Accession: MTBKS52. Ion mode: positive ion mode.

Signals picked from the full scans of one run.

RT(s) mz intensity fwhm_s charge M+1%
490 159.974 1.3e1 7 - -
491 149.027 1.1e1 4 - -
491 110.022 2.3e1 11 - -
492 111.984 1.7e1 7 - -
493 128.957 4.4e1 19 - -
493 117.960 9.1e0 4 - -
495 112.022 3.5e1 12 - -
496 228.203 2.6e1 8 1 19
496 130.971 4.4e1 36 - -
496 111.524 1.3e1 6 - -
497 235.184 8.6e0 5 - -
497 169.986 1.5e1 4 - -
498 159.976 1.1e1 4 - -
498 139.997 1.1e1 3 - -
498 142.966 1.1e1 5 - -
499 201.015 2.8e1 11 - -
499 101.073 8.1e0 3 - -
499 182.991 3.7e1 8 - -
499 186.966 3.2e1 2 - -
501 366.163 1.2e1 7 - -
501 112.523 9.7e0 7 - -
502 100.513 2.2e1 26 - -
502 115.974 1.3e1 4 - -
503 145.930 9.5e0 2 - -
504 158.014 1.3e1 5 - -
505 110.024 2.5e1 20 - -
505 241.890 1.5e1 5 - -
506 111.990 1.7e1 8 - -
506 497.320 1.7e1 5 - -
507 113.019 8.9e0 6 - -
508 111.524 1.2e1 9 - -
508 113.063 9.1e0 4 - -
509 115.970 1.6e1 3 - -
510 112.021 3.8e1 6 - -
510 139.968 1.1e1 4 - -
510 159.970 1.7e1 4 - -
511 155.001 4.3e1 3 - -
511 158.007 1.3e1 9 - -
512 185.993 2.3e1 9 - -
514 387.192 1.8e1 2 - -
514 169.982 1.6e1 5 - -
515 100.511 2.5e1 4 - -
515 112.525 9.1e0 5 - -
516 112.021 4.5e1 28 - -
518 184.996 1.4e1 11 - -
518 139.994 1.5e1 3 - -
518 141.001 1.2e1 2 - -
521 111.983 1.6e1 5 - -
521 387.182 1.5e1 3 - -
521 241.887 1.4e1 5 - -
521 171.995 9.0e0 6 - -
522 115.972 1.6e1 7 - -
522 130.970 3.7e1 19 - -
523 158.006 1.2e1 7 - -
523 128.957 4.5e1 30 - -
523 139.995 2.1e1 5 - -
524 102.097 2.4e1 14 - -
524 111.989 1.7e1 10 - -
524 112.521 1.1e1 3 - -
525 111.523 1.5e1 12 - -
525 142.964 1.3e1 6 - -
526 110.021 2.5e1 8 - -
526 142.969 1.2e1 10 - -
527 111.983 2.0e1 5 - -
528 143.963 1.7e1 5 - -
529 155.003 2.9e1 5 - -
529 115.969 1.7e1 9 - -
530 201.016 2.7e1 8 - -
531 275.207 3.2e1 12 - -
531 169.985 1.6e1 5 - -
532 235.181 9.1e0 3 - -
533 143.965 1.5e1 4 - -
535 158.012 1.1e1 7 - -
535 117.963 9.2e0 7 - -
535 142.964 1.1e1 3 - -
536 110.022 2.8e1 13 - -
537 334.252 1.5e1 3 - -
538 182.992 3.1e1 7 - -
538 143.963 1.5e1 10 - -
538 115.973 1.4e1 4 - -
539 130.971 3.3e1 8 - -
541 111.523 1.4e1 5 - -
541 186.960 2.6e1 11 - -
542 169.985 1.2e1 5 - -
542 410.180 3.0e1 4 - -
542 441.099 9.1e0 2 - -
543 826.274 2.8e1 6 - -
543 489.248 2.8e1 5 - -
543 139.990 2.4e1 5 - -
543 184.993 1.4e1 3 - -
543 482.116 1.0e1 3 - -
543 468.257 1.0e1 6 - -
544 128.957 3.8e1 18 - -
544 425.148 3.6e1 3 - -
544 410.173 5.5e1 5 - -
544 442.118 9.1e0 4 - -
545 130.973 3.3e1 11 - -
545 366.051 2.3e1 7 - -
545 193.094 9.1e0 6 - -
546 127.047 1.2e1 6 - -
546 156.985 8.2e0 3 - -
546 487.110 3.2e1 6 - -
546 441.107 9.1e0 5 - -
547 370.179 1.1e1 6 - -
547 155.001 3.1e1 3 - -
548 281.112 5.0e1 15 - -
549 129.059 1.5e1 5 - -
549 471.254 1.0e1 3 - -
550 475.255 3.7e1 2 - -
550 106.076 1.5e1 6 - -
550 186.973 2.4e1 2 - -
551 119.055 1.3e1 6 - -
551 101.074 9.1e0 8 - -
551 366.052 2.2e1 3 - -
551 489.114 2.1e1 3 - -
552 139.984 1.9e1 6 - -
552 797.358 1.4e1 3 - -
553 410.171 3.3e1 6 - -
553 182.990 2.8e1 4 - -
553 446.268 8.2e0 4 - -
553 159.971 8.1e0 4 - -
553 128.960 3.2e1 3 - -
553 102.096 1.9e1 7 - -
554 100.513 2.1e1 18 - -
554 158.009 1.3e1 11 - -
555 169.983 1.6e1 4 - -
556 182.987 3.0e1 4 - -
556 130.970 2.8e1 8 - -
556 288.301 1.1e1 4 - -
558 128.956 3.7e1 11 - -
559 182.990 3.2e1 7 - -
559 186.968 3.6e1 5 - -
560 111.523 1.3e1 9 - -
560 236.949 8.1e0 3 - -
561 115.968 2.3e1 6 - -
561 155.003 3.8e1 14 - -
561 113.019 1.0e1 11 - -
562 130.973 3.6e1 31 - -
563 241.902 1.3e1 3 - -
563 117.966 8.1e0 4 - -
563 102.094 1.8e1 15 - -
565 228.282 9.1e0 5 - -
565 169.983 1.2e1 5 - -
566 110.024 2.9e1 7 - -
566 111.986 2.3e1 13 - -
568 128.955 3.6e1 9 - -
569 115.968 2.3e1 7 - -
569 139.991 2.0e1 3 - -
570 201.014 2.7e1 11 - -
571 275.205 1.1e1 5 - -
571 111.987 1.6e1 17 - -
574 143.966 2.1e1 10 - -
574 112.959 1.1e1 2 - -
575 113.018 1.0e1 6 - -
575 186.966 3.0e1 6 - -
576 154.999 2.8e1 7 - -
576 110.022 3.2e1 55 - -
576 111.524 2.0e1 13 - -
577 241.896 1.7e1 4 - -
577 102.090 1.4e1 6 - -
578 201.018 2.1e1 3 - -
578 194.127 1.3e1 5 - -
579 201.014 2.5e1 10 - -
579 139.996 1.8e1 3 - -
579 111.526 1.5e1 6 - -
579 159.972 1.3e1 4 - -
579 275.213 1.6e1 9 - -
582 128.956 3.3e1 9 - -
582 201.017 2.5e1 9 - -
584 145.961 1.3e1 3 - -
584 158.970 5.4e1 9 - -
585 102.093 1.7e1 6 - -
586 155.007 2.5e1 7 - -
587 100.017 9.1e0 6 - -
588 145.931 1.2e1 4 - -
588 185.991 1.2e1 9 - -
589 183.087 5.7e1 14 - -
589 142.965 1.6e1 5 - -
589 112.964 1.1e1 5 - -
590 128.960 3.1e1 5 - -
590 169.982 1.3e1 4 - -
591 155.003 3.4e1 11 - -
591 143.963 1.9e1 3 - -
593 201.012 2.1e1 5 - -
593 184.991 1.4e1 9 - -
594 159.977 8.6e0 5 - -
595 186.967 3.1e1 8 - -
595 117.966 1.2e1 6 - -
596 139.988 2.8e1 6 - -
596 128.953 2.6e1 8 - -
596 112.963 1.3e1 6 - -
597 128.958 3.5e1 32 - -
597 102.093 1.8e1 4 - -
598 184.091 1.2e1 2 - -
598 158.000 1.0e1 4 - -
598 101.072 8.7e0 6 - -
598 100.018 8.1e0 3 - -
598 201.015 2.6e1 3 - -
600 119.087 8.6e0 5 - -
601 460.279 4.1e1 4 - -
601 446.266 3.4e1 7 - -
601 437.205 1.1e1 3 - -
601 387.199 1.0e1 5 - -
601 201.018 2.1e1 4 - -
602 158.008 9.5e0 5 - -
602 102.131 8.1e0 4 - -
602 416.229 1.5e1 4 - -
603 112.521 1.1e1 5 - -
604 169.984 1.0e1 3 - -
604 502.292 1.0e1 5 - -
604 110.022 3.0e1 8 - -
605 184.994 1.6e1 3 - -
605 101.075 1.2e1 7 - -
606 201.016 2.7e1 8 - -
606 100.513 2.3e1 5 - -
606 102.094 1.6e1 8 - -
606 130.972 2.8e1 15 - -
607 139.993 2.7e1 9 - -
607 182.993 2.6e1 9 - -
608 337.252 2.7e1 2 - -
608 416.226 1.8e1 6 - -
608 241.894 1.7e1 10 - -
609 113.021 1.0e1 11 - -
610 318.306 1.7e1 6 - -
610 730.301 3.4e1 4 - -
610 460.278 3.4e1 9 - -
610 184.989 1.7e1 6 - -
612 368.151 1.6e1 3 - -
612 159.977 9.1e0 5 - -
613 346.304 3.7e1 15 - -
613 141.004 1.4e1 4 - -
613 279.243 9.1e0 4 - -
614 516.308 1.3e1 3 - -
614 381.289 1.1e1 3 - -
614 708.454 8.1e0 4 - -
615 660.390 3.9e1 5 - -
615 700.377 3.7e1 5 - -
615 335.269 3.6e1 4 - -
615 113.018 1.5e1 4 - -
615 111.524 2.1e1 29 - -
615 191.184 1.4e1 5 - -
616 366.155 3.6e1 6 - -
616 112.519 1.3e1 10 - -
616 695.417 5.5e1 12 - -
617 143.969 1.4e1 6 - -
618 474.253 1.7e1 3 - -
619 243.216 1.6e1 6 - -
619 142.977 9.1e0 7 - -
621 115.970 2.0e1 16 - -
621 706.352 1.0e1 6 - -
622 477.293 5.5e1 9 - -
622 111.526 2.0e1 23 - -
622 701.384 1.9e1 3 - -
623 390.335 2.5e1 9 - -
623 366.654 1.7e1 7 - -
623 569.252 1.3e1 6 - -
623 158.006 8.1e0 3 - -
624 130.973 2.2e1 8 - -
625 700.374 5.2e1 12 - -
625 695.424 5.1e1 3 - -
625 702.356 1.1e1 5 - -
626 677.385 3.5e1 3 - -
626 521.282 3.4e1 3 - -
626 102.094 1.7e1 5 - -
626 358.171 1.0e1 3 - -
627 515.333 3.1e1 7 - -
627 492.286 2.8e1 7 - -
627 732.299 2.3e1 8 - -
628 181.130 1.5e1 3 - -
628 677.392 2.4e1 2 - -
628 143.963 1.6e1 8 - -
629 113.018 1.4e1 10 - -
631 186.965 2.6e1 4 - -
631 677.385 2.1e1 9 - -
631 355.282 1.1e1 4 - -
631 158.967 5.2e1 13 - -
631 128.960 2.9e1 9 - -
632 261.230 4.5e1 15 - -
632 497.319 2.6e1 6 - -
632 184.992 1.9e1 8 - -
632 181.132 1.8e1 5 - -
632 101.513 9.1e0 5 - -
632 128.955 3.0e1 6 - -
632 368.159 2.0e1 9 - -
632 243.218 1.9e1 6 - -
632 705.345 1.6e1 5 - -
632 571.250 1.2e1 5 - -
632 165.993 8.1e0 7 - -
632 286.134 8.1e0 5 - -
633 704.325 1.9e1 6 2 93
633 708.436 9.1e0 5 - -
633 142.966 8.1e0 3 - -
634 110.022 3.6e1 34 - -
634 244.233 1.0e1 5 - -
634 110.020 2.4e1 5 - -
634 515.330 2.4e1 10 - -
634 130.970 2.0e1 8 - -
634 478.292 1.7e1 7 - -
634 577.293 1.5e1 8 - -
634 569.258 1.4e1 5 - -
635 241.886 1.2e1 5 - -
636 492.281 3.5e1 11 - -
636 478.299 1.9e1 3 - -
637 367.158 3.7e1 10 - -
638 595.312 2.3e1 4 1 43
638 468.322 2.0e1 7 - -
638 286.632 1.6e1 6 - -
638 432.229 1.3e1 5 - -
639 293.217 1.0e1 5 - -
639 367.663 1.6e1 7 - -
640 128.959 2.6e1 4 - -
640 182.985 2.0e1 3 - -
640 705.846 1.3e1 5 - -
640 100.018 1.1e1 9 - -
640 158.011 1.0e1 4 - -
641 139.995 2.5e1 7 - -
641 569.259 1.2e1 5 - -
641 595.297 2.8e1 4 - -
642 695.414 4.5e1 11 - -
642 659.376 1.8e1 7 - -
642 275.215 1.5e1 8 - -
642 706.325 1.2e1 4 - -
643 335.269 5.5e1 4 - -
643 366.162 1.5e1 5 - -
643 243.217 1.1e1 4 - -
645 142.992 9.1e0 6 - -
645 101.073 9.1e0 6 - -
646 201.015 1.5e1 7 - -
646 155.001 2.5e1 5 - -
646 478.296 1.8e1 5 - -
646 117.970 1.1e1 3 - -
646 100.012 9.9e0 7 - -
647 113.018 1.5e1 5 - -
647 141.002 1.3e1 15 - -
648 128.955 2.6e1 10 - -
648 452.240 1.7e1 5 - -
648 275.203 1.2e1 5 - -
648 412.224 1.2e1 3 - -
650 102.097 1.1e1 4 - -
650 143.964 2.3e1 6 - -
651 520.299 5.7e1 4 - -
651 115.970 2.3e1 14 - -
651 412.230 1.1e1 4 - -
652 100.515 2.3e1 4 - -
652 145.959 1.1e1 8 - -
652 112.958 1.1e1 6 - -
652 139.994 2.9e1 9 - -
652 113.022 1.6e1 3 - -
653 111.525 2.2e1 7 - -
653 223.998 1.0e1 7 - -
653 101.077 8.1e0 4 - -
655 487.255 3.6e1 4 - -
655 577.278 3.3e1 7 - -
655 182.993 2.3e1 4 - -
656 158.969 4.2e1 30 - -
656 102.092 1.4e1 7 - -
656 184.991 2.5e1 10 - -
656 333.141 2.0e1 4 - -
656 233.160 1.5e1 4 - -
657 130.973 1.9e1 6 - -
657 351.151 1.8e1 4 - -
657 113.017 1.3e1 8 - -
657 553.446 9.1e0 4 - -
658 112.518 1.1e1 7 - -
659 494.325 1.9e1 7 - -
659 110.020 2.9e1 9 - -
660 128.956 2.1e1 5 - -
661 577.286 2.8e1 7 - -
661 130.968 1.5e1 5 - -
661 102.098 1.4e1 11 - -
661 145.954 1.2e1 5 - -
662 128.960 2.6e1 7 - -
663 469.242 3.7e1 6 1 36
663 307.206 1.4e1 3 - -
663 494.333 2.0e1 3 - -
663 135.120 9.1e0 9 - -
664 527.246 4.6e1 15 - -
664 1009.507 1.7e1 4 - -
664 559.187 2.9e1 4 - -
664 259.218 2.6e1 9 - -
664 115.973 1.8e1 4 - -
664 351.160 1.8e1 4 - -
664 353.280 1.2e1 5 - -
665 335.256 2.1e1 4 - -
665 184.994 1.5e1 7 - -
665 335.157 9.1e0 4 - -
665 558.180 3.8e1 10 - -
665 470.236 1.4e1 5 - -
665 100.014 9.1e0 4 - -
665 563.174 8.1e0 4 - -
666 100.512 3.0e1 18 - -
666 452.258 2.2e1 5 - -
666 634.217 9.3e0 3 - -
667 110.023 3.7e1 32 - -
667 143.965 1.9e1 4 - -
668 421.171 9.1e0 6 - -
668 506.278 3.8e1 6 - -
668 139.991 3.4e1 11 - -
668 130.969 1.2e1 4 - -
669 480.308 2.6e1 7 - -
